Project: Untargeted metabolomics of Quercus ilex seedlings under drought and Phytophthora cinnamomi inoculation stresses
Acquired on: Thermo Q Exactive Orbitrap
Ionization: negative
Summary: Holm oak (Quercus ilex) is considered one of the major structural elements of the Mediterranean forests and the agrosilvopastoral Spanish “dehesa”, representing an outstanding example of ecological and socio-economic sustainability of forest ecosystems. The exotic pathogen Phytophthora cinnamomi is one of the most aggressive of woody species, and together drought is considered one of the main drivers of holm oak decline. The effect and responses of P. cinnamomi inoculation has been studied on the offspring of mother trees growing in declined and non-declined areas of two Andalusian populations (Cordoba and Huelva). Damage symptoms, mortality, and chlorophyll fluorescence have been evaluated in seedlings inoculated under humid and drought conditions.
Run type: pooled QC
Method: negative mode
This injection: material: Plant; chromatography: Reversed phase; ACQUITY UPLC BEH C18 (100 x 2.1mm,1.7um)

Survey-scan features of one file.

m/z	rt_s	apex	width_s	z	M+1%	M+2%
153.8684	795	1.2e7	2	-	-	-
110.9757	796	2.1e8	2	1	1	11
197.8078	796	8.2e7	2	1	2	46
195.8107	796	6.4e7	2	1	2	-
273.8269	796	9.6e6	2	-	-	-
226.9783	796	2.9e8	3	1	5	1
210.9623	796	3.0e7	3	1	3	-
275.8237	796	9.5e6	2	-	-	-
112.9854	796	2.9e9	2	1	2	-
96.9695	796	8.3e7	2	-	-	-
96.9695	799	1.5e8	3	-	-	-
78.9589	799	1.5e7	3	-	-	-
191.0560	799	3.5e7	1	1	7	1
116.9283	799	1.8e7	11	-	-	-
96.9695	802	1.7e8	3	-	-	-
78.9589	802	1.7e7	6	-	-	-
110.9757	804	1.2e7	7	-	-	-
112.9855	804	3.2e8	4	1	2	-
96.9695	804	1.7e8	5	-	-	-
78.9590	806	1.6e7	10	-	-	-
112.9855	808	3.3e8	2	-	-	-
96.9695	808	1.7e8	3	-	-	-
96.9695	810	1.7e8	1	-	-	-
112.9855	811	3.5e8	5	1	2	-
96.9695	811	1.5e8	2	-	-	-
96.9695	815	1.5e8	6	-	-	-
78.9590	816	1.3e7	3	-	-	-
112.9855	821	3.1e8	5	1	2	-
96.9695	821	1.3e8	5	-	-	-
78.9590	825	1.2e7	2	-	-	-
116.9284	826	1.3e7	2	-	-	-
96.9695	826	1.4e8	4	-	-	-
78.9589	826	1.2e7	4	-	-	-
96.9695	829	1.2e8	3	-	-	-
112.9855	832	2.9e8	5	-	-	-
96.9695	834	1.2e8	4	-	-	-
78.9589	834	1.1e7	2	-	-	-
96.9601	836	1.5e7	6	-	-	-
96.9695	838	1.2e8	6	-	-	-
116.9284	838	1.4e7	22	-	-	-
78.9589	838	1.1e7	4	-	-	-
78.9589	843	1.1e7	5	-	-	-
112.9855	844	2.9e8	6	-	-	-
96.9695	844	1.2e8	4	-	-	-
78.9589	848	1.1e7	1	-	-	-
112.9855	849	3.1e8	4	-	-	-
96.9695	849	1.2e8	3	-	-	-
116.9284	849	1.4e7	2	-	-	-
96.9695	852	1.1e8	3	-	-	-
78.9589	853	1.0e7	4	-	-	-
78.9589	854	9.2e6	2	-	-	-
96.9695	855	1.1e8	3	-	-	-
112.9855	857	3.0e8	5	-	-	-
96.9695	857	1.1e8	4	-	-	-
78.9589	857	1.0e7	2	-	-	-
96.9695	860	1.1e8	4	-	-	-
78.9589	862	1.0e7	3	-	-	-
96.9695	864	1.1e8	4	-	-	-
78.9589	865	9.2e6	4	-	-	-
112.9855	869	3.1e8	12	-	-	-
116.9284	869	1.5e7	17	-	-	-
96.9695	870	1.0e8	3	-	-	-
112.9855	872	3.0e8	2	-	-	-
96.9695	872	1.0e8	4	-	-	-
112.9855	874	2.9e8	2	-	-	-
78.9589	874	9.1e6	3	-	-	-
116.9284	874	1.5e7	4	-	-	-
116.9284	876	1.4e7	4	-	-	-
96.9695	877	9.5e7	6	-	-	-
112.9855	880	3.1e8	5	-	-	-
116.9283	880	1.4e7	2	-	-	-
112.9855	885	3.3e8	6	-	-	-
96.9695	885	1.0e8	4	-	-	-
78.9589	885	9.4e6	5	-	-	-
112.9855	890	3.0e8	4	-	-	-
116.9284	890	1.6e7	11	-	-	-
116.9284	894	1.6e7	3	-	-	-
112.9855	897	3.1e8	1	-	-	-
96.9695	897	1.0e8	4	-	-	-
96.9695	899	1.0e8	3	-	-	-
